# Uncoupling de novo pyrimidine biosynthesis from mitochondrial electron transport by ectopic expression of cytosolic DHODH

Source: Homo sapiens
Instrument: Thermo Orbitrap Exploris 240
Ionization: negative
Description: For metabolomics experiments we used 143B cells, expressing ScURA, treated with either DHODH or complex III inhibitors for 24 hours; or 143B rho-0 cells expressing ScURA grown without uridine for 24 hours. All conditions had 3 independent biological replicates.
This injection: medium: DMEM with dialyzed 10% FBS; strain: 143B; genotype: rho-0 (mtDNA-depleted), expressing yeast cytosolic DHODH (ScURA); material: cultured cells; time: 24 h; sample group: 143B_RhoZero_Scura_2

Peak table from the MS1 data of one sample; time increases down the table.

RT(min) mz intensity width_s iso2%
22.17 87.009 1.7e5 18 -
22.20 226.863 5.3e5 19 -
22.22 185.118 2.2e5 78 -
22.22 269.249 1.8e5 12 -
22.23 60.009 2.5e5 50 -
22.25 122.968 2.8e5 17 -
22.25 169.098 2.4e5 41 -
22.30 297.244 2.2e5 13 -
22.31 60.995 7.8e5 5 -
22.31 60.999 5.7e5 11 -
22.31 205.160 1.9e5 12 -
22.31 238.128 1.8e5 11 -
22.33 61.000 6.5e5 10 -
22.33 294.904 1.6e5 11 -
22.34 237.134 3.3e5 15 -
22.36 311.169 1.9e5 13 -
22.36 166.994 1.8e5 12 -
22.41 188.939 2.8e5 48 -
22.41 206.950 1.8e5 18 -
22.42 226.864 4.8e5 30 -
22.42 178.903 2.2e5 17 -
22.42 339.199 1.7e5 5 -
22.44 290.029 2.0e5 24 -
22.46 87.045 1.4e5 5 -
22.47 165.041 1.5e5 11 -
22.49 281.249 2.0e5 28 -
22.50 94.981 6.1e5 98 -
22.50 116.929 1.8e5 10 -
22.50 89.043 1.7e5 8 -
22.52 204.913 2.1e5 28 -
22.52 115.004 1.9e5 26 -
22.54 61.000 7.7e5 7 -
22.54 60.981 2.6e5 27 -
22.55 60.986 6.8e5 16 -
22.55 61.000 6.1e5 10 -
22.57 185.155 1.8e5 12 -
22.58 61.004 2.1e5 50 -
22.60 61.000 5.1e5 10 -
22.60 325.184 2.3e5 19 -
22.62 241.217 2.3e5 28 -
22.62 143.108 1.3e5 8 -
22.63 60.996 6.2e5 5 -
22.63 163.062 3.8e5 22 -
22.63 115.076 1.5e5 10 -
22.65 178.903 2.1e5 10 -
22.68 206.950 1.4e5 6 -
22.68 89.043 1.4e5 15 -
22.70 87.045 2.3e5 13 -
22.71 60.986 6.1e5 8 -
22.71 271.228 1.2e5 8 -
22.76 224.166 1.2e5 6 -
22.78 61.006 2.4e5 21 -
22.79 237.134 1.8e5 7 -
22.81 73.029 6.1e5 9 -
22.82 84.009 3.9e5 11 -
22.82 140.978 1.9e5 11 -
22.84 281.249 2.7e5 8 -
22.90 226.864 4.0e5 9 -
22.90 311.169 1.9e5 17 -
22.92 60.009 1.9e5 7 -
